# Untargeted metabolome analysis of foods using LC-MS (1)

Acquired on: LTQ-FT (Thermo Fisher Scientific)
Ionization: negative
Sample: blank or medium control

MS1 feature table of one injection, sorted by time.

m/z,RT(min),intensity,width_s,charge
352.854,5.07,7.6e3,11,-
307.856,5.07,2.9e3,11,-
219.106,48.90,2.7e3,25,-
233.122,53.52,4.0e3,17,1
247.137,57.71,4.0e3,46,-
247.137,57.93,5.1e3,19,1
230.986,58.52,3.2e3,43,-
613.846,59.99,2.7e3,19,-
690.580,59.99,2.7e3,29,-
261.153,61.11,2.6e3,146,-
690.564,62.03,2.7e3,39,-
613.833,62.08,2.8e3,87,-
261.153,62.18,7.7e3,42,1
242.176,62.56,6.9e3,13,1
690.559,62.78,2.6e3,39,-
613.818,63.68,2.6e3,16,-
690.540,64.80,2.6e3,39,-
280.983,66.12,8.2e3,34,1
275.168,66.43,9.8e3,40,1
285.126,66.69,4.1e3,25,1
613.799,67.06,2.8e3,19,-
690.509,67.48,2.6e3,19,-
690.523,67.74,2.6e3,34,-
690.507,68.01,2.7e3,25,-
373.045,68.65,3.8e3,19,1
613.828,68.96,2.7e3,32,-
613.784,69.07,2.8e3,35,-
690.513,69.49,2.7e3,25,-
613.796,69.49,2.6e3,38,-
613.819,69.96,2.6e3,26,-
289.184,70.45,1.2e4,48,1
347.226,70.50,3.2e3,48,-
353.215,71.02,2.6e3,272,-
690.556,71.75,2.8e3,19,-
613.828,71.75,2.7e3,62,-
492.127,71.85,4.2e3,413,-
552.138,71.90,3.3e3,302,-
690.522,72.06,3.0e3,28,-
550.141,72.37,4.5e3,362,-
251.071,72.63,6.5e3,12,-
490.130,72.78,4.2e3,524,1
752.200,72.82,2.7e3,16,-
1139.439,72.87,3.9e3,10,-
251.071,72.91,1.7e6,10,-
628.014,72.91,3.2e4,43,1
789.201,72.91,4.9e3,40,-
632.008,72.91,3.4e3,43,-
378.941,72.91,3.4e3,40,-
638.044,72.91,2.9e3,13,-
844.115,72.95,5.4e4,35,-
846.110,72.95,1.2e4,35,-
846.129,72.95,4.7e3,35,-
848.119,72.95,2.8e3,12,-
932.326,72.99,4.5e3,27,-
353.012,72.99,4.1e3,30,-
953.743,72.99,3.3e3,10,-
387.927,72.99,2.8e3,27,-
552.455,72.99,2.8e3,35,-
690.540,73.03,1.4e4,14,-
613.788,73.03,4.5e3,38,-
964.314,73.03,4.3e3,27,-
1129.420,73.03,4.0e3,25,-
613.842,73.03,3.7e3,28,-
843.105,73.07,1.9e4,30,-
287.048,73.07,1.9e4,35,1
517.720,73.07,1.5e4,30,-
1120.626,73.07,1.4e4,27,-
1124.127,73.07,1.3e4,22,-
748.650,73.07,1.2e4,30,-
673.226,73.07,1.2e4,30,-
1127.651,73.07,1.1e4,27,-
1122.374,73.07,1.1e4,27,-
677.027,73.07,9.8e3,27,-
1125.886,73.07,9.1e3,25,-
644.078,73.07,8.7e3,22,1
560.762,73.07,7.4e3,30,-
839.172,73.07,6.4e3,30,-
518.840,73.07,5.9e3,27,-
611.609,73.07,5.5e3,27,-
450.507,73.07,5.3e3,27,-
517.969,73.07,5.3e3,25,-
750.994,73.07,5.0e3,25,-
449.382,73.07,4.3e3,27,-
852.149,73.07,4.2e3,22,1
439.219,73.07,4.0e3,35,-
837.218,73.07,3.8e3,27,-
450.790,73.07,3.8e3,30,-
519.965,73.07,3.7e3,18,-
1118.883,73.07,3.7e3,20,-
480.174,73.07,3.6e3,35,-
844.092,73.07,3.5e3,25,-
251.079,73.07,3.5e3,25,-
563.543,73.07,3.4e3,32,-
565.611,73.07,3.3e3,33,-
963.544,73.07,3.2e3,23,-
559.454,73.07,2.8e3,22,-
251.071,73.10,4.2e6,8,1
503.150,73.10,1.2e5,22,1
964.836,73.10,1.9e4,30,-
562.956,73.10,1.8e4,27,-
962.256,73.10,1.8e4,30,-
613.803,73.10,1.8e4,18,-
614.744,73.10,1.6e4,30,-
750.211,73.10,1.5e4,30,-
959.689,73.10,1.4e4,30,-
747.095,73.10,1.4e4,25,-
612.651,73.10,1.3e4,30,-
563.838,73.10,1.3e4,27,-
561.199,73.10,1.3e4,30,-
297.077,73.10,1.2e4,25,-
552.424,73.10,1.2e4,23,-
967.431,73.10,1.1e4,30,-
560.325,73.10,1.1e4,30,-
562.076,73.10,1.1e4,25,-
603.074,73.10,1.1e4,20,1
424.942,73.10,8.9e3,27,-
519.215,73.10,8.7e3,27,2
394.588,73.10,8.6e3,15,-
480.494,73.10,8.5e3,27,-
1348.939,73.10,7.8e3,30,-
846.079,73.10,7.7e3,30,1
520.718,73.10,7.6e3,27,2
615.796,73.10,7.2e3,30,-
920.693,73.10,7.2e3,20,-
482.104,73.10,7.2e3,27,-
674.488,73.10,7.2e3,27,-
1343.902,73.10,7.1e3,32,-
648.072,73.10,6.9e3,22,1
1354.018,73.10,6.6e3,30,-
481.137,73.10,6.4e3,33,-
966.132,73.10,6.2e3,30,-
610.571,73.10,6.1e3,30,-
185.595,73.10,6.0e3,25,-
751.778,73.10,5.9e3,30,-
520.467,73.10,5.8e3,27,2
460.355,73.10,5.7e3,23,-
502.204,73.10,5.6e3,18,-
842.119,73.10,5.6e3,20,-
1104.826,73.10,5.4e3,27,-
561.638,73.10,5.4e3,27,-
586.072,73.10,5.2e3,22,-
520.341,73.10,5.0e3,30,2
518.965,73.10,4.9e3,22,-
518.093,73.10,4.8e3,27,2
483.724,73.10,4.7e3,27,-
613.696,73.10,4.5e3,27,-
1060.175,73.10,4.5e3,20,1
448.542,73.10,4.5e3,27,-
611.956,73.10,4.3e3,25,-
516.977,73.10,4.2e3,27,-
368.283,73.10,4.2e3,13,-
616.852,73.10,4.0e3,30,-
518.716,73.10,4.0e3,30,-
745.547,73.10,4.0e3,25,-
1060.163,73.10,3.8e3,15,1
481.996,73.10,3.6e3,25,-
562.516,73.10,3.5e3,32,-
422.798,73.10,3.2e3,25,-
449.944,73.10,2.9e3,25,-
809.148,73.10,2.9e3,20,-
670.716,73.10,2.8e3,22,-
615.094,73.10,2.7e3,20,-
1060.218,73.14,2.2e5,20,1
854.145,73.14,7.0e4,25,1
690.530,73.14,1.8e4,20,-
613.810,73.14,1.7e4,30,-
789.173,73.14,1.4e4,20,-
1058.223,73.14,1.3e4,22,1
552.433,73.14,1.1e4,25,-
394.593,73.14,9.5e3,30,-
424.948,73.14,9.1e3,27,-
293.176,73.14,7.8e3,20,-
460.362,73.14,7.3e3,20,-
920.704,73.14,6.3e3,15,-
502.211,73.14,5.8e3,30,-
479.853,73.14,5.3e3,30,-
946.304,73.14,4.7e3,25,1
368.289,73.14,4.4e3,27,-
518.342,73.14,4.2e3,30,-
481.781,73.14,4.2e3,30,-
251.078,73.14,3.6e3,25,-
519.590,73.14,3.3e3,30,-
517.224,73.14,3.2e3,33,-
559.019,73.14,3.1e3,25,-
251.071,73.17,4.0e6,20,1
841.134,73.17,7.5e3,27,-
847.116,73.17,7.4e3,35,-
289.045,73.17,6.6e3,32,-
397.001,73.17,6.5e3,25,-
613.829,73.17,4.1e3,28,-
840.152,73.17,3.8e3,30,-
480.708,73.17,3.6e3,25,-
559.889,73.17,2.9e3,32,-
564.133,73.17,2.8e3,30,-
330.980,73.21,1.1e4,35,-
675.755,73.21,1.0e4,30,-
252.071,73.21,8.7e3,13,-
483.075,73.21,7.5e3,30,-
552.429,73.21,7.4e3,14,-
394.605,73.21,7.0e3,20,-
1104.847,73.21,6.7e3,33,-
671.969,73.21,6.1e3,27,-
424.958,73.21,6.1e3,14,-
424.952,73.21,5.8e3,30,-
517.348,73.21,5.7e3,30,-
845.085,73.21,5.6e3,20,-
460.370,73.21,5.1e3,33,-
502.221,73.21,4.1e3,28,-
957.136,73.21,3.9e3,35,-
518.466,73.21,3.8e3,25,-
960.970,73.21,3.6e3,35,-
480.815,73.21,3.4e3,30,-
916.330,73.21,3.3e3,18,-
965.317,73.21,3.2e3,7,-
448.262,73.21,3.1e3,30,-
251.082,73.21,2.9e3,22,-
482.859,73.21,2.8e3,32,-
690.547,73.24,1.4e4,27,-
613.820,73.24,1.3e4,16,-
789.189,73.24,1.1e4,30,-
552.442,73.24,8.3e3,30,-
920.719,73.24,6.2e3,22,-
394.597,73.24,5.7e3,12,-
376.944,73.24,5.6e3,38,-
933.329,73.24,3.8e3,27,-
593.045,73.24,3.7e3,30,-
845.119,73.29,3.1e4,35,-
394.976,73.29,2.8e3,25,-
251.071,73.33,3.0e6,12,-
706.231,73.33,7.2e3,29,1
1138.435,73.37,4.2e3,38,-
552.413,73.41,3.6e3,43,-
922.334,73.41,3.6e3,10,1
690.508,73.45,5.2e3,38,-
752.201,73.45,3.2e3,18,1
690.543,73.58,3.3e3,14,-
613.824,73.83,3.0e3,42,-
690.550,73.83,3.0e3,39,-
251.071,74.18,4.4e4,43,-
690.538,74.39,2.8e3,30,-
613.814,74.39,2.7e3,30,-
357.247,74.44,2.8e3,121,-
690.529,74.48,3.0e3,18,-
613.803,74.48,2.8e3,18,-
303.200,74.69,1.5e4,46,1
690.553,74.69,2.9e3,15,-
613.827,74.69,2.8e3,15,-
690.559,74.94,2.8e3,12,-
613.831,74.94,2.7e3,12,-
251.072,75.09,1.6e4,25,-
353.215,75.40,2.8e3,158,-
613.843,75.98,2.7e3,25,-
353.215,75.98,2.6e3,34,-
371.226,76.03,2.6e3,65,-
447.135,76.18,1.5e4,34,1
357.247,76.24,2.8e3,75,1
690.520,76.39,2.7e3,28,-
251.072,76.60,8.6e3,59,-
690.535,76.75,2.8e3,25,-
613.811,76.75,2.7e3,40,-
490.130,76.80,5.2e3,31,-
690.521,76.85,2.7e3,25,-
371.226,77.33,2.7e3,81,-
613.819,77.38,2.7e3,38,-
690.562,77.53,2.6e3,16,-
251.072,77.59,6.5e3,62,-
389.237,77.64,3.4e3,390,-
285.207,77.64,2.8e3,31,1
690.520,77.90,2.7e3,12,-
690.509,77.90,2.6e3,28,-
492.127,78.05,5.4e3,21,1
269.131,78.05,3.8e3,49,1
786.445,78.10,2.8e3,24,-
613.816,78.41,3.1e3,28,-
690.547,78.41,3.0e3,40,-
690.536,78.51,3.0e3,31,-
690.561,78.87,2.7e3,50,-
353.215,78.87,2.6e3,149,-
317.215,78.97,1.4e4,46,1
690.575,79.03,2.8e3,22,-
613.848,79.03,2.7e3,22,-
339.236,79.13,2.8e3,74,-
339.236,79.91,3.3e3,41,-
251.072,79.96,3.3e3,223,-
380.977,80.07,2.0e4,19,1
444.973,80.17,3.5e3,46,1
690.548,80.17,2.9e3,31,-
613.823,80.17,2.8e3,27,-
490.130,80.22,6.1e3,30,1
784.448,80.22,5.2e3,33,1
690.562,80.37,2.9e3,15,-
613.834,80.37,2.9e3,18,-
690.589,80.53,3.2e3,12,-
613.853,80.58,3.1e3,18,-
690.579,80.99,2.7e3,28,-
613.849,80.99,2.6e3,12,-
357.247,81.25,5.7e3,246,1
339.236,81.25,3.5e3,77,-
353.216,81.31,2.7e3,50,-
690.591,81.83,2.8e3,19,-
339.236,82.25,3.4e3,56,-
229.181,82.56,2.7e3,40,-
357.247,82.66,6.8e3,43,1
331.249,82.77,2.9e3,78,1
690.592,82.82,2.6e3,47,-
421.263,82.87,2.7e3,280,-
229.181,82.97,4.4e3,37,-
339.236,82.97,3.6e3,52,1
331.231,83.02,3.1e3,46,-
550.141,83.27,8.4e3,24,1
784.449,83.27,7.9e3,24,1
490.130,83.27,6.4e3,21,1
331.231,83.27,2.8e3,24,-
613.836,83.32,3.5e3,15,-
690.563,83.32,3.3e3,18,-
339.236,83.48,3.9e3,37,-
339.236,83.90,4.5e3,26,-
443.224,84.21,2.8e3,72,-
421.263,84.27,3.9e3,128,-
536.099,84.47,3.3e3,102,-
538.096,84.47,2.9e3,177,1
613.828,84.47,2.8e3,15,-
490.130,84.62,6.9e3,26,1
690.574,84.62,3.8e3,23,-
794.477,84.62,2.9e3,20,1
789.224,84.62,2.7e3,26,-
613.844,84.67,3.6e3,36,-
784.449,84.71,8.9e3,26,1
550.141,84.71,7.5e3,30,1
690.588,84.76,3.0e3,9,-
613.859,84.76,2.8e3,27,-
830.418,84.76,2.6e3,30,-
357.247,84.92,1.0e4,171,1
339.236,84.92,5.1e3,34,1
411.234,85.02,2.6e3,101,1
339.236,85.39,4.9e3,25,-
421.263,85.60,2.6e3,16,-
575.071,86.14,3.4e3,19,1
339.236,86.19,4.2e3,13,-
313.239,86.19,4.2e3,107,-
492.127,86.45,5.1e3,18,-
490.130,86.45,5.1e3,18,-
784.448,86.50,7.5e3,18,1
690.574,86.55,3.3e3,15,-
613.845,86.55,3.0e3,15,-
353.216,86.71,3.1e3,428,-
339.236,86.97,4.0e3,40,1
690.554,87.07,3.2e3,56,-
613.827,87.07,3.1e3,53,-
430.974,87.33,3.2e4,56,1
494.970,87.33,5.4e3,59,1
784.449,87.43,9.5e3,15,1
550.141,87.43,7.9e3,15,1
490.130,87.43,6.2e3,15,1
359.263,87.85,2.7e3,51,-
243.197,87.90,6.6e3,56,1
313.239,87.90,4.9e3,85,1
357.247,88.01,5.2e3,65,-
786.446,88.01,5.1e3,13,1
490.130,88.01,4.3e3,13,-
785.452,88.01,3.7e3,13,-
613.829,88.01,2.7e3,29,-
331.249,88.32,3.3e3,38,-
299.259,88.54,2.9e3,102,-
359.262,88.54,2.8e3,20,1
339.236,88.76,4.7e3,100,-
353.216,88.76,3.2e3,133,-
359.262,88.87,2.8e3,23,-
429.245,88.87,2.7e3,291,-
359.262,89.24,3.2e3,26,1
331.249,89.40,3.3e3,39,-
357.247,89.51,4.7e3,23,1
299.259,89.57,2.7e3,22,-
490.130,89.83,7.4e3,15,-
784.449,89.88,1.4e4,19,1
550.142,89.88,1.0e4,19,-
492.127,89.88,7.2e3,19,1
552.139,89.88,6.6e3,19,1
331.249,89.88,4.4e3,28,-
538.096,89.88,2.7e3,22,-
690.542,89.88,2.6e3,16,-
830.418,89.88,2.6e3,15,1
313.239,89.94,6.4e3,159,-
331.249,90.04,5.6e3,28,1
407.266,90.04,5.2e3,344,-
271.228,90.04,3.7e3,128,-
359.263,90.09,3.1e3,28,1
784.449,90.25,2.3e4,12,1
550.141,90.25,1.0e4,15,1
490.130,90.25,9.2e3,12,1
794.477,90.25,3.4e3,12,-
613.819,90.25,2.9e3,40,-
788.442,90.25,2.8e3,25,1
798.429,90.25,2.7e3,12,1
830.418,90.25,2.6e3,28,-
832.414,90.25,2.6e3,12,1
690.548,90.30,3.1e3,37,-
690.530,90.45,2.7e3,37,-
359.262,90.66,3.8e3,34,-
429.245,90.77,2.9e3,94,-
